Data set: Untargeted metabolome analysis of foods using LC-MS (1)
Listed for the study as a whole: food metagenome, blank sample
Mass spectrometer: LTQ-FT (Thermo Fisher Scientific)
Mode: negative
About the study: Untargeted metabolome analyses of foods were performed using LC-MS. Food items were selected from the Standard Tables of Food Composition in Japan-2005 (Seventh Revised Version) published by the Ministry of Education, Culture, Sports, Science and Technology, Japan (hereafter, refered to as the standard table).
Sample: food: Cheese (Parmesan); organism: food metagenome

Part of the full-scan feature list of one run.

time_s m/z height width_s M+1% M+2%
5720 750.211 1.2e4 36 - -
5720 964.836 1.2e4 39 - -
5720 517.720 1.2e4 36 - -
5722 1258.991 2.3e4 36 78 33
5722 843.104 1.5e4 34 - -
5722 562.956 1.2e4 36 - -
5722 614.745 1.2e4 36 - -
5724 828.657 4.3e4 47 53 15
5724 599.526 2.2e4 23 37 7
5724 440.187 2.0e4 29 23 -
5724 407.266 1.6e4 36 20 -
5724 582.511 1.1e4 34 - -
5727 342.265 4.2e4 17 17 -
5727 410.291 2.5e4 18 22 -
5729 367.247 2.0e4 39 - -
5729 690.523 1.2e4 14 - -
5729 613.799 1.2e4 9 - -
5731 621.508 4.2e4 36 38 -
5731 782.652 1.2e4 44 - -
5783 297.244 1.3e4 17 17 -
5807 358.243 3.0e4 21 18 4
5807 619.290 1.5e4 204 - -
5828 1007.646 1.3e4 150 58 -
5831 981.632 2.2e4 185 50 -
5834 368.281 2.5e4 21 22 -
5842 371.281 1.5e4 12 23 -
5848 271.228 4.6e4 12 - -
5851 371.281 2.0e4 14 17 -
5851 299.260 1.4e4 26 - -
5863 565.446 1.3e4 20 26 -
5869 1230.960 6.0e4 29 78 28
5869 356.281 3.2e4 23 17 -
5886 326.270 1.8e4 12 - -
5897 326.270 5.6e4 17 17 -
5903 1010.611 1.2e4 179 58 70
5931 297.244 2.5e4 11 31 -
5931 1004.685 1.4e4 173 - -
5934 494.125 3.3e4 10 12 8
5934 454.154 2.4e4 10 18 60
5934 532.131 1.9e4 10 - -
5934 788.443 1.7e4 10 50 -
5934 798.429 1.3e4 10 43 67
5934 1078.770 1.2e4 10 68 38
5934 534.128 1.2e4 10 - -
5950 617.477 1.2e4 22 42 -
5964 382.297 1.6e4 22 24 -
5966 312.255 2.5e4 14 - -
5966 979.672 1.6e4 109 43 -
5969 1021.718 1.1e4 111 56 18
5975 312.255 2.6e4 14 18 -
5975 623.418 1.4e4 25 32 -
5988 352.286 1.1e4 27 21 -
5996 340.286 1.2e4 8 - -
5999 299.260 3.2e4 13 - -
5999 1291.958 1.3e4 21 82 28
6002 1334.007 1.1e4 23 89 38
6009 1014.713 5.5e4 56 63 17
6009 265.148 3.9e4 51 11 5
6009 297.153 1.6e4 77 18 -
6009 992.665 1.5e4 62 37 -
6009 1004.671 1.3e4 25 47 -
6011 1258.996 5.7e4 16 82 30
6011 1257.976 1.6e4 23 - -
6011 748.561 1.5e4 21 34 -
6014 1216.946 4.2e4 19 72 30
6014 1300.022 1.8e4 26 92 34
6016 819.635 2.0e4 45 - -
6016 446.329 1.8e4 14 26 -
6018 1020.641 3.2e4 42 - -
6018 981.633 2.1e4 39 59 26
6018 490.131 1.5e4 47 - -
6021 412.344 3.6e4 16 21 -
6021 999.707 1.6e4 40 - -
6021 1006.681 1.1e4 42 63 -
6023 979.673 3.1e4 37 40 -
6023 1010.611 2.7e4 33 52 58
6025 1230.964 4.1e4 16 74 21
6025 1021.719 3.2e4 37 63 -
6025 1188.915 2.4e4 16 70 23
6025 492.128 1.6e4 45 - -
6028 818.631 4.5e4 45 - -
6030 1298.007 1.4e4 14 56 -
6032 338.271 6.3e4 14 19 -
6032 471.334 4.6e4 16 22 -
6032 1054.657 3.2e4 35 - -
6032 443.225 2.9e4 40 - -
6032 1053.663 2.7e4 35 - -
6032 461.235 1.3e4 42 20 39
6035 690.546 1.4e4 21 - -
6035 1021.644 1.4e4 42 - -
6035 552.441 1.2e4 28 - -
6035 820.627 1.2e4 49 - -
6037 978.669 3.3e4 38 - -
6037 690.532 1.5e4 30 - -
6037 614.530 1.2e4 47 41 34
6039 1062.688 5.7e4 42 60 -
6039 429.245 3.2e4 40 21 33
6039 994.664 2.5e4 47 57 42
6039 677.551 2.5e4 40 36 33
6039 598.499 2.3e4 40 40 -
6039 691.400 1.7e4 12 32 29
6039 475.215 1.6e4 42 - -
6039 802.599 1.4e4 42 - -
6042 1052.660 5.0e4 35 - -
6042 400.287 4.0e4 14 23 -
6042 397.255 2.2e4 38 - -
6042 844.647 2.2e4 45 52 -
6042 1055.660 1.7e4 37 - -
6042 521.221 1.7e4 45 - -
6042 848.642 1.5e4 45 49 26
6042 955.619 1.4e4 45 - -
6046 573.325 2.0e4 49 20 40
6046 1064.686 1.8e4 40 - -
6046 806.595 1.7e4 31 53 24
6046 411.235 1.4e4 33 - -
6049 412.308 3.8e4 12 31 -
6049 613.822 1.5e4 47 - -
6051 378.302 4.6e4 15 26 -
6051 709.541 1.6e4 12 - -
6051 690.519 1.4e4 19 - -
6051 1232.941 1.2e4 43 94 38
6054 299.259 6.5e4 12 19 -
6054 1258.993 2.2e4 34 86 36
6054 467.233 2.0e4 31 - -
6054 822.525 1.7e4 15 33 -
6054 789.203 1.2e4 45 - -
6058 326.270 5.7e4 14 15 -
6058 828.659 4.1e4 24 52 15
6058 687.579 3.2e4 19 43 -
6058 311.169 2.5e4 126 20 -
6058 733.549 2.1e4 19 34 -
6058 843.105 1.9e4 189 - -
6058 562.076 1.4e4 186 - -
6058 339.237 1.3e4 31 - -
6058 686.478 1.2e4 104 - -
6061 854.675 4.4e4 19 45 13
6061 965.645 3.8e4 29 44 -
6061 285.244 2.7e4 14 18 -
6061 608.527 2.6e4 19 34 -
6061 858.669 2.5e4 19 51 -
6061 964.837 1.8e4 157 - -
6061 519.337 1.7e4 21 46 -
6061 517.719 1.7e4 157 - -
6061 701.559 1.7e4 19 37 -
6061 519.215 1.7e4 160 25 -
6061 962.254 1.6e4 157 - -
6061 562.956 1.5e4 223 - -
6061 967.433 1.5e4 167 - -
6061 747.529 1.5e4 14 40 -
6061 707.534 1.4e4 24 34 -
6061 613.815 1.4e4 24 - -
6061 516.975 1.3e4 189 - -
6061 677.028 1.3e4 162 - -
6061 560.324 1.2e4 189 - -
6063 1088.689 1.9e4 29 61 24
6063 634.452 1.8e4 16 36 -
6063 325.185 1.5e4 102 - -
6063 614.745 1.5e4 189 - -
6063 750.211 1.5e4 189 - -
6063 812.628 1.4e4 21 48 -
6063 959.686 1.3e4 170 - -
6063 1140.705 1.3e4 21 54 -
6063 655.553 1.3e4 19 48 -
6063 747.093 1.3e4 181 - -
6063 612.650 1.3e4 191 - -
6063 801.576 1.3e4 19 - -
6063 613.839 1.2e4 12 - -
6065 1004.690 3.8e4 33 61 -
6065 705.518 1.8e4 16 47 -
6065 817.626 1.7e4 21 - -
6065 1005.673 1.4e4 34 - -
6065 1256.978 1.2e4 19 89 -
6068 1274.988 4.7e4 67 73 32
6068 723.529 2.1e4 24 48 -
6068 585.344 2.0e4 12 36 -
6068 340.286 1.9e4 14 - -
6070 594.964 1.9e4 50 - -
6070 789.190 1.1e4 47 - -
6072 530.968 3.3e4 55 10 -
6075 429.245 1.8e4 22 - -
6077 1062.687 4.2e4 20 52 28
6077 819.634 1.2e4 24 - -
6077 459.334 1.1e4 13 - -
6080 1052.659 3.0e4 17 57 65
6080 443.225 1.9e4 20 21 28
6080 444.246 1.8e4 20 - -
6080 955.617 1.6e4 22 54 31
6080 1021.718 1.5e4 24 54 18
6083 994.665 2.3e4 24 63 35
6087 613.806 1.3e4 53 - -
6090 537.290 5.2e4 50 27 -
6092 707.497 6.2e4 14 35 -
6092 227.202 3.8e4 14 15 -
6092 661.509 2.7e4 14 29 -
6092 675.489 1.7e4 14 36 -
6092 354.302 1.2e4 21 - -
6092 1120.623 1.1e4 184 - -
6094 1262.968 2.2e4 16 67 31
6094 454.275 1.6e4 16 - -
6094 733.550 1.4e4 14 40 -
6094 976.698 1.2e4 29 - -
6096 1004.689 3.1e4 24 69 -
6096 828.660 2.5e4 21 49 16
6096 352.286 2.4e4 16 16 -
6099 253.254 6.8e4 31 19 -
6099 723.529 3.2e4 19 35 8
6099 709.541 2.6e4 26 - -
6099 1401.074 1.8e4 17 100 40
6099 327.291 1.3e4 12 - -
6099 741.532 1.2e4 40 - -
6106 791.548 1.7e4 36 - -
6109 1052.660 2.9e4 33 - -
6109 444.246 2.2e4 24 - -
6109 1054.657 1.7e4 33 55 -
6111 598.499 2.7e4 41 - -
6111 388.286 1.7e4 14 - -
6114 375.255 2.4e4 12 28 -
6114 784.451 1.8e4 41 45 75
6116 573.325 2.3e4 69 23 -
6116 690.550 1.3e4 26 - -
6116 613.823 1.2e4 19 - -
6118 311.260 1.9e4 7 - -
6120 325.239 2.2e4 14 - -
6120 1288.984 1.2e4 21 84 39
6123 844.647 4.4e4 36 48 30
6123 677.551 4.2e4 41 40 34
6125 848.642 4.6e4 33 51 24
6125 836.643 2.0e4 33 43 32
6125 719.534 1.3e4 21 38 -
6127 370.297 5.3e4 14 18 -
6127 1270.994 2.4e4 14 64 25
6127 1053.663 1.5e4 33 - -
6127 397.255 1.4e4 69 - -
6130 690.523 1.3e4 21 - -
6135 401.270 2.5e4 14 29 -
6137 354.302 2.3e4 26 27 -
6137 942.692 2.0e4 27 - -
6139 801.576 4.1e4 19 37 -
6139 828.659 2.5e4 19 44 10
6139 608.527 2.4e4 19 38 -
6139 467.233 1.8e4 22 - -
6139 1088.690 1.7e4 22 59 -
6139 690.561 1.6e4 19 - -
6139 1030.745 1.1e4 29 69 22
6139 405.287 1.1e4 17 - -
6142 413.328 4.0e4 15 - -
6142 846.670 3.6e4 22 46 -
6142 1056.684 2.2e4 19 60 -
6142 733.549 1.7e4 19 45 -
6142 812.627 1.4e4 14 44 -
6142 765.558 1.4e4 19 55 -
6142 613.803 1.3e4 44 - -
6142 701.560 1.2e4 17 41 -
6142 463.275 1.2e4 17 - -
6142 747.529 1.1e4 19 47 -
6142 597.315 1.1e4 24 - -
6144 519.338 2.3e4 22 29 -
6144 943.695 1.1e4 27 31 -
6144 655.554 1.1e4 22 45 -
6144 669.497 1.1e4 24 43 -
6147 367.247 1.2e4 29 18 -
6147 343.268 1.2e4 37 - -
6149 1070.885 1.2e4 32 70 -
6152 707.534 3.1e4 34 35 -
6152 1258.995 1.8e4 39 76 -
6152 690.536 1.3e4 41 - -
6154 981.670 1.3e4 85 - -
6156 759.530 3.0e4 15 50 8
6156 279.233 3.0e4 15 - -
6156 845.651 2.2e4 120 - -
6156 1310.990 2.0e4 15 83 37
6156 1122.882 1.6e4 12 78 21
6156 613.813 1.2e4 15 - -
6156 713.542 1.1e4 12 37 -
6159 1056.664 2.6e4 15 66 -
6159 561.252 2.3e4 17 39 -
6159 598.499 2.0e4 63 - -
6159 709.542 1.9e4 49 - -
6161 397.256 1.5e4 41 17 42
6164 412.290 3.6e4 13 23 -
6164 1052.661 1.6e4 93 - -
6166 439.323 3.1e4 18 22 -
6169 980.667 2.6e4 83 - -
6172 473.350 3.8e4 15 23 -
6174 454.275 1.3e4 12 - -
6181 577.389 1.2e4 29 33 28
6183 1125.929 2.4e4 14 55 24
6186 422.290 2.2e4 14 22 -
6186 313.239 1.5e4 24 - -
6193 384.313 2.5e4 15 - -
6193 573.325 2.4e4 135 - -
6196 844.647 3.8e4 115 - -
6196 454.275 1.2e4 29 - -
6198 791.548 2.1e4 78 - -
6198 377.271 1.3e4 12 22 -
6203 325.275 2.0e4 15 13 -
6208 833.614 1.5e4 71 40 -
6208 470.262 1.3e4 46 - -
6210 788.593 1.3e4 17 37 -
6217 810.578 1.3e4 15 37 -
6217 460.261 1.3e4 15 26 37
6217 487.280 1.2e4 15 - -
6220 470.290 1.6e4 17 24 -
6222 629.494 2.0e4 115 - -
6227 375.255 1.4e4 15 20 -
6237 340.286 3.7e4 12 20 -
6237 436.306 2.3e4 29 22 -
6237 776.593 1.1e4 29 55 13
6239 677.494 1.4e4 81 - -
6241 486.277 1.2e4 15 - -
6241 841.476 1.1e4 24 42 27
6244 679.549 2.0e4 130 - -
6244 496.306 1.4e4 17 28 -
6249 678.555 2.3e4 133 - -
6251 453.296 2.0e4 32 - -
6254 327.291 3.0e4 10 - -
6254 426.277 1.3e4 32 - -
6256 836.643 4.1e4 96 - -
6261 327.291 4.1e4 10 17 -
6264 299.260 4.0e4 20 18 -
6264 837.646 2.2e4 96 - -
6266 655.510 1.8e4 74 38 25
6271 815.621 1.3e4 105 - -
6274 677.552 6.5e4 130 - -
6277 650.442 3.9e4 13 29 25
6277 832.611 1.2e4 35 - -
6282 614.465 2.5e4 13 37 -
6282 462.321 2.3e4 29 - -
6284 660.471 4.7e4 13 36 5
6284 519.337 2.6e4 28 - -
6284 499.365 1.1e4 18 - -
6286 453.272 4.8e4 23 - -
6288 689.541 1.3e4 16 - -
6290 677.498 4.9e4 13 40 6
6290 407.266 4.7e4 23 19 -
6290 735.528 3.7e4 18 36 -
6290 1286.988 2.2e4 16 96 39
6290 969.838 1.6e4 18 61 20
6290 861.679 1.2e4 20 - -
6292 256.237 2.8e4 16 7 -
6292 733.549 1.8e4 20 56 -
6292 323.221 1.5e4 18 - -
6295 765.557 1.3e4 20 45 -
6295 447.298 1.1e4 25 - -
6297 846.670 5.9e4 23 - -
6297 842.639 2.0e4 28 - -
6297 926.657 2.0e4 23 52 20
6297 309.174 1.3e4 25 - -
6297 405.287 1.2e4 23 32 -
6297 612.558 1.2e4 25 37 -
6297 991.660 1.1e4 28 60 -
6300 281.249 5.1e4 10 - -
6308 336.859 3.6e4 12 - -
6314 326.830 1.6e4 11 - -
6314 316.801 1.5e4 7 - -
